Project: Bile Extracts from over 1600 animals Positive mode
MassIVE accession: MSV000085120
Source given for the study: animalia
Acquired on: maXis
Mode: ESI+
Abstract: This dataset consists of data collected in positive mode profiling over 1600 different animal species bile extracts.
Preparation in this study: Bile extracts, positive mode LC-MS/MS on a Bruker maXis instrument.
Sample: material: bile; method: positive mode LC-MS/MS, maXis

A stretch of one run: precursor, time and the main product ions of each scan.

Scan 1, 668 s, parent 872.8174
226.9507 ... 999, 362.9266 ... 489, 158.9659 ... 282, 430.9128 ... 259, 294.9319 ... 182, 270.9792 ... 148, 634.8777 ... 137, 566.8958 ... 118, 702.8688 ... 92, 702.8384 ... 83, 431.9124 ... 82, 498.9003 ... 77, 336.9265 ... 63, 326.9934 ... 62, 432.9359 ... 60, 421.0109 ... 56, 355.0394 ... 54, 265.9499 ... 52, 328.9374 ... 52, 132.9774 ... 51, 598.8480 ... 49, 656.1967 ... 48, 530.9207 ... 47, 362.8603 ... 47, 256.9654 ... 45, 394.9379 ... 45, 603.0768 ... 45, 666.9750 ... 44, 246.9868 ... 44, 382.9564 ... 44, 598.9384 ... 44

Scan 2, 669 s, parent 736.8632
226.9501 ... 999, 158.9627 ... 337, 200.9528 ... 108, 430.9062 ... 95, 362.9247 ... 84, 294.9491 ... 73, 244.9870 ... 61, 270.9703 ... 57, 332.9444 ... 50, 327.2277 ... 45, 228.9482 ... 43, 362.8754 ... 41, 216.9193 ... 36, 243.9363 ... 33, 135.0045 ... 30, 331.0022 ... 30, 247.1592 ... 29, 257.9107 ... 29, 160.9602 ... 29, 228.9797 ... 27, 404.8940 ... 27, 463.9116 ... 27

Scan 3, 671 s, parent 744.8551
200.9516 ... 999, 270.9801 ... 538, 226.9504 ... 513, 336.9289 ... 364, 135.0033 ... 195, 158.9633 ... 151, 404.9046 ... 133, 269.9926 ... 107, 243.9461 ... 77, 200.9055 ... 76, 272.0261 ... 67, 268.9373 ... 66, 474.9243 ... 66, 132.9875 ... 59, 200.8626 ... 54, 204.9921 ... 53, 430.8969 ... 50, 271.9887 ... 49, 294.9399 ... 49, 469.9868 ... 45, 298.9175 ... 44, 348.9623 ... 44, 404.9620 ... 43

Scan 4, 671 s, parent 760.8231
226.9515 ... 999, 216.9234 ... 547, 200.9529 ... 364, 158.9649 ... 267, 270.9830 ... 259, 430.9174 ... 169, 218.9209 ... 158, 135.0006 ... 146, 362.9200 ... 99, 176.0638 ... 89, 352.9013 ... 86, 336.9252 ... 84, 420.8875 ... 83, 184.0730 ... 81, 285.0010 ... 76, 294.9417 ... 76, 352.8835 ... 76, 354.9722 ... 75, 420.8585 ... 75, 149.0182 ... 71, 354.8908 ... 71, 134.9846 ... 68, 299.0764 ... 60, 474.9327 ... 60, 487.2236 ... 59, 269.9512 ... 58, 758.5750 ... 58, 236.9282 ... 58, 352.7501 ... 58, 282.9902 ... 57, 311.9221 ... 57, 423.9954 ... 57, 162.9937 ... 54

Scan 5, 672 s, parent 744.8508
200.9530 ... 999, 270.9763 ... 788, 336.9271 ... 748, 226.9498 ... 571, 404.9087 ... 189, 269.9969 ... 135, 472.8961 ... 133, 337.9265 ... 121, 294.9386 ... 118, 362.9372 ... 115, 158.9652 ... 108, 271.9846 ... 104, 540.9066 ... 97, 268.9514 ... 94, 474.9288 ... 92, 135.0048 ... 87, 406.9515 ... 84, 430.9362 ... 68, 430.8572 ... 61, 202.9606 ... 60, 284.0153 ... 58, 338.9640 ... 56, 446.9090 ... 56, 174.9550 ... 55, 406.8927 ... 54, 373.2227 ... 52, 379.9420 ... 49, 536.6708 ... 49

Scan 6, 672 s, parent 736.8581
226.9519 ... 999, 430.9120 ... 205, 362.9212 ... 201, 294.9391 ... 162, 158.9638 ... 101, 498.8962 ... 95, 326.9966 ... 69, 362.8563 ... 55, 258.9604 ... 49, 462.9078 ... 44, 200.9549 ... 43, 261.0039 ... 38, 329.0229 ... 35, 634.8751 ... 35, 216.9208 ... 32, 312.0475 ... 30, 228.9546 ... 29, 465.2103 ... 28, 285.9406 ... 28, 567.8909 ... 28, 418.9467 ... 27, 265.9327 ... 27, 270.9767 ... 27, 566.9018 ... 27

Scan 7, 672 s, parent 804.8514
226.9528 ... 999, 158.9651 ... 261, 362.9254 ... 239, 430.9071 ... 182, 294.9445 ... 98, 430.8646 ... 87, 566.8790 ... 71, 362.8633 ... 70, 200.9494 ... 60, 158.9283 ... 52, 364.9185 ... 51, 498.8904 ... 46, 466.9761 ... 45, 227.9536 ... 44, 431.9171 ... 44, 328.9421 ... 42, 770.8438 ... 41, 520.0724 ... 37, 270.9451 ... 36, 396.9580 ... 35, 463.9263 ... 35, 368.8878 ... 34, 396.9156 ... 34, 285.0355 ... 32, 406.9394 ... 32, 394.4236 ... 32, 218.9117 ... 31, 292.9584 ... 31, 530.8928 ... 31

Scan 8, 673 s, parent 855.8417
226.9516 ... 999, 362.9298 ... 324, 158.9648 ... 275, 200.9506 ... 192, 294.9337 ... 180, 243.9448 ... 174, 447.9075 ... 168, 312.0409 ... 162, 270.9738 ... 115, 379.9101 ... 111, 430.9005 ... 102, 244.9807 ... 100, 228.9420 ... 80, 174.9498 ... 73, 448.9241 ... 72, 446.8967 ... 70, 134.9827 ... 69, 311.9371 ... 66, 336.9249 ... 65, 227.9541 ... 62, 472.8907 ... 60, 430.9315 ... 55, 465.2202 ... 52, 378.9238 ... 50, 430.9668 ... 50, 566.8868 ... 50, 709.1178 ... 50, 729.3749 ... 50, 583.8680 ... 49, 295.9351 ... 48, 362.8721 ... 48, 380.9661 ... 48

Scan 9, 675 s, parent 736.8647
226.9507 ... 999, 362.9224 ... 254, 158.9647 ... 165, 430.9207 ... 136, 294.9340 ... 82, 270.9807 ... 51, 498.8965 ... 49, 284.9067 ... 45, 566.8922 ... 41, 336.9268 ... 35, 310.8941 ... 34, 227.9568 ... 32, 312.0315 ... 30, 540.9042 ... 30, 284.9935 ... 28, 463.1352 ... 28, 634.8880 ... 28, 395.2181 ... 27, 566.8318 ... 27, 352.8900 ... 27, 218.8658 ... 26, 432.8959 ... 25, 634.6218 ... 25, 134.0215 ... 24, 352.8660 ... 24, 368.8828 ... 24

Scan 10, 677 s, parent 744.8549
200.9531 ... 999, 226.9528 ... 317, 270.9819 ... 295, 158.9662 ... 238, 336.9254 ... 186, 135.0016 ... 123, 269.9905 ... 74, 337.9828 ... 68, 268.9436 ... 68, 269.9603 ... 65, 472.9135 ... 60, 362.9311 ... 49, 271.9768 ... 45, 404.9099 ... 43, 270.9040 ... 40, 230.9908 ... 40, 134.0234 ... 40, 202.9916 ... 39, 271.9455 ... 38, 272.9813 ... 37, 427.9653 ... 37, 272.0350 ... 34, 200.8879 ... 33, 227.9435 ... 33, 374.9595 ... 30

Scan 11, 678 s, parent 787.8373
226.9516 ... 999, 158.9621 ... 241, 243.9480 ... 194, 135.0036 ... 153, 362.9228 ... 147, 176.0697 ... 146, 227.9554 ... 123, 380.9501 ... 101, 430.9090 ... 91, 336.9306 ... 81, 270.9770 ... 76, 200.9523 ... 75, 216.9270 ... 71, 175.0380 ... 70, 242.9235 ... 66, 404.8818 ... 66, 294.9411 ... 64, 379.9165 ... 64, 309.9950 ... 63, 265.9795 ... 62, 310.9968 ... 62, 174.9542 ... 57, 417.8099 ... 57, 361.1725 ... 56, 177.0450 ... 55, 184.0657 ... 54, 329.2466 ... 51, 404.0082 ... 51, 255.9631 ... 49, 311.9159 ... 49, 200.8899 ... 48, 294.8369 ... 48, 445.9578 ... 48, 608.8552 ... 47

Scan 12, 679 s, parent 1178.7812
226.9495 ... 999, 430.9158 ... 727, 362.9193 ... 430, 566.8867 ... 377, 634.8742 ... 301, 702.8497 ... 266, 498.9104 ... 248, 770.8492 ... 165, 838.8292 ... 146, 294.9415 ... 112, 634.8254 ... 107, 906.8495 ... 104, 158.9664 ... 100, 635.8806 ... 78, 430.8094 ... 73, 431.9082 ... 68, 499.8962 ... 66, 363.9283 ... 65, 432.9251 ... 60, 370.9596 ... 54, 839.8441 ... 52, 435.0905 ... 50, 176.0602 ... 47, 364.9312 ... 45, 702.7823 ... 44, 770.7313 ... 42, 567.8818 ... 39, 300.1300 ... 39, 435.1804 ... 39, 835.6943 ... 38, 974.8410 ... 37, 406.9384 ... 36, 636.8334 ... 36, 234.8514 ... 36, 727.8974 ... 36

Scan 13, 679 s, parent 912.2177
912.2239 ... 999, 226.9507 ... 648, 430.9123 ... 155, 158.9663 ... 152, 226.8995 ... 109, 294.9396 ... 106, 362.9290 ... 105, 336.9332 ... 101, 270.9764 ... 100, 200.9456 ... 86, 228.9521 ... 69, 363.9255 ... 69, 298.0246 ... 65, 472.9010 ... 64, 404.9084 ... 57, 660.8140 ... 54, 392.9236 ... 53, 227.9428 ... 51, 357.0708 ... 51, 362.8575 ... 50, 364.9191 ... 47, 265.9591 ... 46, 285.0232 ... 46, 269.9821 ... 46, 641.1726 ... 46, 336.8961 ... 44, 498.9091 ... 44, 909.7864 ... 44, 366.9799 ... 44

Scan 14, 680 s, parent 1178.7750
226.9524 ... 999, 430.9135 ... 972, 498.8982 ... 596, 362.9203 ... 464, 566.8870 ... 419, 634.8870 ... 306, 770.8449 ... 270, 702.8711 ... 152, 158.9654 ... 143, 294.9375 ... 136, 634.7971 ... 127, 294.9127 ... 107, 431.9179 ... 94, 567.9057 ... 87, 702.8144 ... 87, 227.9532 ... 77, 265.9613 ... 77, 838.8364 ... 75, 336.9851 ... 59, 363.9243 ... 58, 158.9321 ... 54, 498.8218 ... 54, 518.9352 ... 53, 563.9487 ... 52, 703.8569 ... 50, 287.1508 ... 48, 635.8815 ... 46, 838.7734 ... 46, 463.8789 ... 45, 702.4426 ... 45, 363.8763 ... 44, 569.9224 ... 42, 244.0685 ... 40

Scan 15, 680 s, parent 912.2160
912.2209 ... 999, 226.9471 ... 913, 430.9192 ... 281, 362.9211 ... 193, 241.0937 ... 157, 228.9630 ... 142, 294.9354 ... 122, 200.9516 ... 115, 158.9632 ... 114, 298.0293 ... 101, 299.0642 ... 101, 336.9268 ... 94, 437.1952 ... 92, 301.0839 ... 83, 364.9288 ... 81, 270.9606 ... 80, 362.0392 ... 79, 430.0932 ... 79, 168.0600 ... 71, 566.8925 ... 71, 311.9203 ... 68, 244.9222 ... 66, 362.9648 ... 66, 812.8688 ... 66, 356.0974 ... 65, 303.0112 ... 63, 134.0164 ... 62, 504.9498 ... 62, 358.9819 ... 60, 566.8159 ... 60, 256.9531 ... 59, 355.0674 ... 58, 374.0968 ... 57, 225.0343 ... 56, 909.7075 ... 56, 498.9073 ... 54

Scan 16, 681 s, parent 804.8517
226.9516 ... 999, 362.9252 ... 470, 430.9055 ... 242, 200.9563 ... 134, 158.9619 ... 109, 270.9776 ... 84, 431.9076 ... 75, 634.8477 ... 73, 294.9352 ... 72, 566.8716 ... 71, 498.8993 ... 69, 702.8556 ... 58, 228.9580 ... 47, 460.9271 ... 43, 257.9718 ... 43, 432.9412 ... 42, 396.8391 ... 41, 461.0494 ... 39, 354.8895 ... 38, 398.9646 ... 38, 460.8749 ... 38, 396.9262 ... 34, 528.8270 ... 33, 227.9553 ... 33, 605.9064 ... 33

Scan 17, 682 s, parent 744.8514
200.9526 ... 999, 270.9773 ... 649, 226.9521 ... 455, 135.0049 ... 428, 158.9626 ... 296, 336.9282 ... 272, 268.9512 ... 108, 271.9821 ... 95, 362.9249 ... 93, 474.9460 ... 83, 404.8988 ... 71, 201.9555 ... 71, 202.9902 ... 65, 265.9480 ... 65, 338.9467 ... 63, 202.9598 ... 62, 227.9536 ... 61, 270.0080 ... 57, 426.0237 ... 54, 301.8843 ... 48, 412.9266 ... 47, 268.9969 ... 47, 310.9510 ... 45, 334.9310 ... 45

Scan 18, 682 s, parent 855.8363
226.9504 ... 999, 158.9639 ... 368, 362.9264 ... 268, 430.9032 ... 225, 294.9320 ... 154, 243.9380 ... 141, 447.9094 ... 123, 498.8931 ... 113, 378.9078 ... 94, 270.9831 ... 90, 380.9065 ... 90, 311.9252 ... 83, 566.9038 ... 80, 515.9166 ... 78, 135.0063 ... 75, 853.7416 ... 75, 227.9639 ... 73, 367.0011 ... 72, 276.9595 ... 71, 336.9198 ... 71, 853.6819 ... 66, 605.8860 ... 65, 226.9902 ... 64, 200.9516 ... 60, 244.9538 ... 60, 228.9657 ... 58, 244.9233 ... 57, 216.9559 ... 54, 301.2156 ... 53, 313.9898 ... 53, 516.0048 ... 53, 265.9479 ... 52, 313.0371 ... 52, 404.9194 ... 52, 472.9018 ... 52, 600.8956 ... 52

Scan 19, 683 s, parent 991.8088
226.9518 ... 999, 362.9264 ... 201, 430.9093 ... 157, 447.8998 ... 134, 498.9005 ... 110, 379.9207 ... 106, 311.9338 ... 86, 515.8610 ... 82, 243.9329 ... 80, 430.8646 ... 80, 676.8695 ... 79, 294.9072 ... 70, 336.8989 ... 68, 158.9701 ... 67, 448.9456 ... 66, 434.8351 ... 64, 566.8975 ... 62, 311.0011 ... 62, 586.9760 ... 60, 308.9518 ... 57, 310.8783 ... 57, 311.8969 ... 56, 378.9096 ... 56, 380.0483 ... 56, 588.9578 ... 56, 270.9784 ... 52, 481.1977 ... 51, 515.9088 ... 51, 533.1833 ... 51

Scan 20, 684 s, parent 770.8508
226.9520 ... 999, 158.9652 ... 197, 362.9242 ... 165, 430.9156 ... 76, 294.9417 ... 56, 227.9568 ... 41

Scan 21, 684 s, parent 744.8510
200.9523 ... 999, 226.9552 ... 528, 270.9774 ... 498, 336.9174 ... 329, 362.9250 ... 263, 404.9002 ... 213, 135.0062 ... 181, 472.9201 ... 148, 158.9673 ... 131, 472.8825 ... 109, 268.9634 ... 109, 406.9530 ... 93, 474.9392 ... 93, 265.9572 ... 75, 202.9894 ... 71, 228.9633 ... 67, 373.2392 ... 66, 269.9942 ... 61, 327.2321 ... 61, 379.9163 ... 61, 337.9348 ... 60, 498.9026 ... 57, 437.1904 ... 55, 729.8067 ... 55, 362.9631 ... 52, 226.8499 ... 52, 440.8460 ... 52, 464.8347 ... 51, 540.9084 ... 49, 340.9791 ... 47, 159.9374 ... 47, 336.8612 ... 47

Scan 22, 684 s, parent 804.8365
226.9512 ... 999, 362.9289 ... 263, 430.9108 ... 252, 294.9410 ... 109, 200.9547 ... 99, 498.8970 ... 92, 158.9610 ... 84, 227.9613 ... 83, 135.0060 ... 74, 566.8836 ... 65, 270.9874 ... 55, 379.9288 ... 45, 465.0151 ... 44, 702.8804 ... 43, 431.9090 ... 42, 499.8979 ... 42, 463.2028 ... 39, 451.0317 ... 38, 437.1737 ... 37, 430.7467 ... 36, 634.8605 ... 35, 312.0558 ... 35, 634.8990 ... 34, 329.0064 ... 33, 238.9308 ... 33, 306.8849 ... 31, 777.1227 ... 31, 436.9814 ... 30

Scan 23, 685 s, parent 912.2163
912.2157 ... 999, 226.9463 ... 633, 158.9674 ... 190, 362.9283 ... 136, 270.9704 ... 136, 430.8993 ... 125, 432.9219 ... 119, 200.9524 ... 115, 362.8916 ... 104, 378.9025 ... 104, 306.8958 ... 96, 435.1078 ... 85, 356.0633 ... 84, 474.9087 ... 82, 298.0408 ... 79, 363.9238 ... 77, 243.9458 ... 74, 294.9337 ... 72, 228.9644 ... 70, 299.0412 ... 70, 285.0079 ... 62, 437.1621 ... 61, 226.8890 ... 58, 302.0559 ... 56, 572.1511 ... 56, 678.9304 ... 55, 132.9685 ... 54, 498.8985 ... 53, 574.9464 ... 53, 328.8618 ... 53, 359.0214 ... 53, 193.0929 ... 52, 431.9150 ... 52, 265.9645 ... 51, 421.0206 ... 51, 216.9201 ... 50

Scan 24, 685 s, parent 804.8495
226.9525 ... 999, 362.9225 ... 207, 430.9205 ... 152, 158.9641 ... 147, 294.9380 ... 125, 227.9587 ... 53, 243.9204 ... 46, 326.9458 ... 42, 634.8702 ... 41, 467.1884 ... 37, 330.9449 ... 36, 162.0381 ... 36, 378.9296 ... 34, 265.9717 ... 32, 599.8793 ... 32, 363.9375 ... 31, 566.8337 ... 31, 256.9678 ... 30, 410.9624 ... 30, 469.9059 ... 30, 494.0185 ... 30, 228.9258 ... 30, 432.9566 ... 28, 134.0264 ... 27, 327.0307 ... 27, 406.9178 ... 27

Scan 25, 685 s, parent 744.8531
200.9531 ... 999, 226.9501 ... 474, 270.9803 ... 436, 336.9311 ... 262, 135.0035 ... 215, 404.9129 ... 143, 336.8822 ... 113, 158.9636 ... 113, 265.9525 ... 109, 268.9365 ... 92, 271.9810 ... 86, 270.9240 ... 81, 132.9845 ... 71, 294.9324 ... 68, 362.8778 ... 65, 310.9310 ... 58, 402.9606 ... 58, 221.0234 ... 56, 337.9543 ... 50, 469.9507 ... 50, 201.9426 ... 49, 271.9559 ... 48, 197.9765 ... 46, 430.9228 ... 46, 367.0443 ... 45

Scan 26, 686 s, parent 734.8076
226.9516 ... 999, 158.9663 ... 159, 362.9236 ... 148, 430.9138 ... 110, 135.0055 ... 64, 294.9440 ... 55, 227.9642 ... 46, 200.9439 ... 46, 270.9798 ... 43, 294.8985 ... 40, 566.8698 ... 37, 498.9073 ... 35, 367.2104 ... 34, 216.9242 ... 33, 298.0267 ... 33, 256.9743 ... 29, 327.1947 ... 28, 336.9131 ... 28, 447.8796 ... 28, 625.2096 ... 27, 329.2436 ... 26, 420.9135 ... 26, 472.8597 ... 25

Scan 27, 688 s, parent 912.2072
226.9517 ... 999, 912.2169 ... 888, 158.9637 ... 277, 362.9238 ... 235, 336.9221 ... 231, 200.9536 ... 178, 430.9054 ... 147, 296.9843 ... 130, 176.0684 ... 117, 355.0796 ... 101, 431.9169 ... 101, 294.9411 ... 94, 298.9561 ... 93, 227.9542 ... 80, 228.9648 ... 79, 501.0114 ... 76, 162.0474 ... 75, 432.9085 ... 75, 502.9294 ... 73, 312.9812 ... 72, 433.9905 ... 72, 804.8933 ... 71, 228.9365 ... 70, 243.9483 ... 70, 435.9662 ... 70, 446.9840 ... 67, 501.9862 ... 67, 498.8792 ... 65, 499.9613 ... 65, 364.9287 ... 64, 432.8718 ... 64, 226.9052 ... 63, 298.9813 ... 63, 369.1925 ... 62, 573.8539 ... 62

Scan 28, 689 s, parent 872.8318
226.9511 ... 999, 362.9163 ... 454, 430.9140 ... 350, 158.9621 ... 276, 294.9350 ... 252, 498.8994 ... 157, 634.8712 ... 142, 270.9733 ... 102, 227.9602 ... 85, 363.9210 ... 76, 336.9339 ... 70, 430.8612 ... 70, 566.8920 ... 70, 634.8210 ... 68, 228.9601 ... 64, 265.9655 ... 64, 472.8889 ... 59, 174.9421 ... 58, 204.9896 ... 55, 413.2614 ... 54, 431.8416 ... 53, 466.9206 ... 53, 160.0395 ... 53, 226.8909 ... 52, 702.8784 ... 50

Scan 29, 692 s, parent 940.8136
226.9525 ... 999, 362.9255 ... 624, 430.9142 ... 400, 634.8823 ... 215, 294.9345 ... 194, 498.8980 ... 147, 566.8881 ... 142, 158.9725 ... 104, 770.8663 ... 91, 294.9021 ... 81, 270.9773 ... 77, 462.9275 ... 72, 431.8975 ... 64, 362.8637 ... 56, 600.8430 ... 54, 465.2179 ... 53, 176.9875 ... 52, 430.8072 ... 52, 472.9094 ... 52, 770.8290 ... 51, 203.0341 ... 50, 528.8776 ... 50, 129.9841 ... 48, 326.9008 ... 48, 176.0589 ... 47, 159.9694 ... 46, 636.8549 ... 45

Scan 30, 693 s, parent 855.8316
226.9536 ... 999, 362.9239 ... 284, 243.9449 ... 184, 311.0061 ... 179, 430.9136 ... 174, 158.9681 ... 120, 447.8822 ... 101, 498.9122 ... 93, 379.9062 ... 90, 362.8589 ... 83, 312.0078 ... 72, 378.9191 ... 72, 244.9502 ... 68, 311.9196 ... 66, 396.0407 ... 65, 294.9156 ... 64, 447.9435 ... 62, 265.9555 ... 61, 336.9169 ... 60, 600.8918 ... 59, 380.9325 ... 58, 312.9719 ... 56, 311.8044 ... 55, 540.9012 ... 53, 244.9802 ... 52, 753.2692 ... 52, 120.9808 ... 49, 424.9293 ... 48, 247.0824 ... 47, 515.8282 ... 47, 149.1229 ... 46, 295.9232 ... 46, 175.0313 ... 45
